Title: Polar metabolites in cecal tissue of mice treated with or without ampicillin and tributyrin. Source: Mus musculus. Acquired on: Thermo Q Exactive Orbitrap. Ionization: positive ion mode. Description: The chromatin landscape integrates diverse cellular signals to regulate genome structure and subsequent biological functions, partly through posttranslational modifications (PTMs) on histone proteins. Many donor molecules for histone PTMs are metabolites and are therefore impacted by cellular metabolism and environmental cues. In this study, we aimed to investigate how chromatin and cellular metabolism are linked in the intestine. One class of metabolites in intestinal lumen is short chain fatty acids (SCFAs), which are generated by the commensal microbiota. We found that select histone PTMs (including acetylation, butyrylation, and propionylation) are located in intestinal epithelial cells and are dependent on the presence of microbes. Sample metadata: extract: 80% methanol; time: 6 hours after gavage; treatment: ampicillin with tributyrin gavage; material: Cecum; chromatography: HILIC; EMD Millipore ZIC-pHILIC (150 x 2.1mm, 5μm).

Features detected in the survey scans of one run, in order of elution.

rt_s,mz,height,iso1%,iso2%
1123,246.878,1.2e5,-,-
1125,282.839,2.9e5,-,-
1125,284.855,1.7e5,-,-
1125,106.971,1.5e5,-,-
1125,190.912,1.4e5,-,-
1125,252.972,1.1e5,-,-
1125,344.840,9.4e4,-,-
1125,312.850,9.0e4,-,-
1125,284.838,6.5e4,-,-
1125,466.778,6.5e4,-,-
1127,228.889,3.7e5,-,-
1127,230.904,2.8e5,-,-
1127,122.945,2.7e5,-,-
1127,202.892,1.7e5,-,-
1127,244.884,1.6e5,-,-
1127,258.899,7.5e4,-,-
1127,412.848,6.8e4,-,-
1127,350.827,6.6e4,-,-
1127,230.887,6.1e4,-,-
1127,450.804,1.0e5,-,-
1127,512.804,6.1e4,-,-
1129,90.091,6.8e5,-,-
1129,266.865,5.7e5,-,-
1129,80.954,5.6e5,-,-
1129,268.881,3.8e5,-,-
1129,328.866,2.1e5,-,-
1129,296.876,2.1e5,-,-
1129,306.858,1.2e5,-,-
1129,268.864,8.7e4,-,-
1129,284.876,8.4e4,-,-
1129,312.871,8.3e4,-,-
1129,215.016,5.8e4,-,-
1129,456.791,6.4e4,-,-
1131,106.950,6.3e5,-,-
1131,228.910,3.4e5,-,-
1131,242.925,3.3e5,-,-
1131,334.853,1.9e5,-,-
1131,350.848,1.9e5,-,-
1131,158.165,1.8e5,-,-
1131,174.938,1.8e5,-,-
1131,364.885,1.3e5,-,-
1131,146.943,1.2e5,-,-
1131,216.929,8.2e4,-,-
1131,364.863,6.8e4,-,-
1131,108.949,6.8e4,-,-
1131,372.829,6.4e4,-,-
1131,440.817,1.5e5,-,-
1131,456.812,1.2e5,-,-
1131,496.830,1.1e5,-,-
1131,518.813,1.1e5,-,-
1131,580.813,9.6e4,-,-
1131,442.833,8.5e4,-,-
1131,602.795,8.4e4,-,-
1131,470.828,7.9e4,-,-
1131,540.794,7.3e4,-,-
1131,558.830,7.2e4,-,-
1131,500.838,5.9e4,-,-
1131,508.805,5.8e4,-,-
1131,564.818,5.7e4,-,-
1132,280.902,6.5e5,-,-
1132,334.874,5.4e5,4,17
1132,312.892,5.4e5,-,-
1132,318.879,5.0e5,-,-
1132,290.884,3.8e5,-,-
1132,268.902,2.9e5,-,-
1132,320.895,2.2e5,-,-
1132,296.897,2.1e5,-,-
1132,348.889,2.1e5,-,-
1132,115.069,1.1e5,-,-
1132,386.866,8.6e4,-,-
1132,254.905,7.4e4,-,-
1132,224.912,7.0e4,-,-
1132,258.980,7.0e4,-,-
1132,402.861,7.0e4,-,-
1132,290.910,5.7e4,-,-
1133,478.794,9.7e4,-,-
1133,480.810,7.8e4,-,-
1133,664.795,7.5e4,-,-
1133,686.778,6.9e4,-,-
1133,538.815,5.7e4,-,-
1134,396.874,1.9e5,-,-
1134,356.856,1.5e5,-,-
1134,236.998,1.2e5,-,-
1134,418.856,1.0e5,-,-
1135,502.838,3.1e5,7,8
1135,440.838,3.0e5,5,-
1135,480.857,2.2e5,7,9
1135,564.839,2.1e5,8,11
1135,524.820,2.1e5,6,8
1135,648.821,2.0e5,10,-
1135,492.831,1.8e5,6,-
1135,484.864,1.7e5,7,-
1135,522.841,1.6e5,9,-
1135,542.857,1.4e5,8,-
1135,548.844,1.2e5,-,-
1135,464.860,1.2e5,-,-
1135,494.846,1.1e5,-,-
1135,570.826,1.0e5,-,-
1135,502.814,9.7e4,-,-
1135,508.826,8.2e4,-,-
1135,632.826,8.2e4,-,-
1135,524.856,7.5e4,-,-
1135,562.834,7.3e4,-,-
1135,630.785,7.1e4,-,-
1135,654.808,5.9e4,-,-
1136,164.930,1.3e5,-,-
1136,416.877,1.1e5,-,-
1136,358.871,8.9e4,-,-
1136,462.820,2.8e5,6,9
1136,586.821,2.6e5,8,8
1136,454.854,2.3e5,6,9
1136,464.836,2.2e5,-,-
1136,670.804,1.9e5,10,12
1136,608.803,1.6e5,11,10
1136,456.869,1.6e5,-,-
1136,732.804,1.5e5,11,-
1136,530.808,1.2e5,-,-
1136,692.785,1.2e5,-,-
1136,546.802,1.0e5,-,-
1136,590.828,9.9e4,-,-
1136,552.852,9.5e4,-,-
1136,560.818,9.4e4,-,-
1136,754.787,8.9e4,-,-
1136,568.784,8.7e4,-,-
1136,532.824,7.6e4,-,-
1136,714.767,6.9e4,-,-
1136,598.795,6.7e4,-,-
1136,628.805,6.6e4,-,-
1136,570.801,6.2e4,-,-
1138,130.958,4.0e5,-,-
1138,72.979,3.4e5,-,-
1138,200.961,6.8e4,-,-
1138,424.843,5.7e4,-,-
1138,816.789,9.2e4,-,-
1140,400.903,3.5e5,-,-
1140,258.941,2.5e5,-,-
1140,228.007,1.2e5,-,-
1140,209.972,9.8e4,-,-
1140,319.903,9.1e4,-,-
1140,92.981,7.9e4,-,-
1140,129.001,6.5e4,-,-
1141,132.003,7.1e5,-,-
1141,340.882,6.5e5,-,-
1141,105.042,6.4e5,-,-
1141,342.897,4.3e5,-,-
1141,208.938,3.4e5,-,-
1141,364.905,3.3e5,-,-
1141,408.869,2.3e5,-,-
1141,358.918,2.1e5,-,-
1141,362.926,1.7e5,-,-
1141,242.946,1.6e5,-,-
1141,380.874,1.5e5,-,-
1141,424.864,1.3e5,-,-
1141,185.115,1.0e5,-,-
1141,140.068,7.9e4,-,-
1141,97.076,5.9e4,-,-
1141,320.904,5.9e4,-,-
1142,448.887,4.4e5,-,-
1142,526.883,4.0e5,6,-
1142,516.849,3.0e5,6,4
1142,694.848,2.1e5,10,-
1142,560.839,1.8e5,-,-
1142,516.875,1.5e5,9,-
1142,680.818,1.4e5,11,-
1142,592.805,1.3e5,-,-
1142,710.828,1.2e5,12,-
1142,678.852,1.1e5,12,-
1142,658.837,1.1e5,14,-
1142,594.870,1.0e5,-,-
1142,672.852,8.9e4,-,-
1142,682.833,6.1e4,-,-
1142,728.804,5.7e4,-,-
1142,660.791,5.6e4,-,-
1143,438.880,6.9e5,7,-
1143,280.923,6.6e5,4,-
1143,348.910,5.2e5,-,-
1143,370.892,5.1e5,-,-
1143,402.882,4.8e5,-,-
1143,386.887,4.0e5,-,-
1143,372.908,3.1e5,-,-
1143,274.936,3.1e5,-,-
1143,169.980,1.9e5,-,-
1143,104.008,1.9e5,-,-
1143,416.898,1.4e5,-,-
1143,147.998,1.2e5,-,-
1143,126.055,6.6e4,-,-
1144,632.847,7.5e5,9,5
1144,654.829,7.4e5,9,4
1144,548.865,7.4e5,7,4
1144,476.857,7.2e5,6,-
1144,464.882,7.2e5,7,4
1144,468.890,6.9e5,9,-
1144,592.828,6.4e5,-,-
1144,716.830,5.5e5,10,6
1144,470.870,5.4e5,8,-
1144,514.833,5.0e5,7,-
1144,676.811,4.8e5,-,-
1144,530.828,4.6e5,6,-
1144,492.851,4.0e5,6,-
1144,536.878,4.0e5,10,-
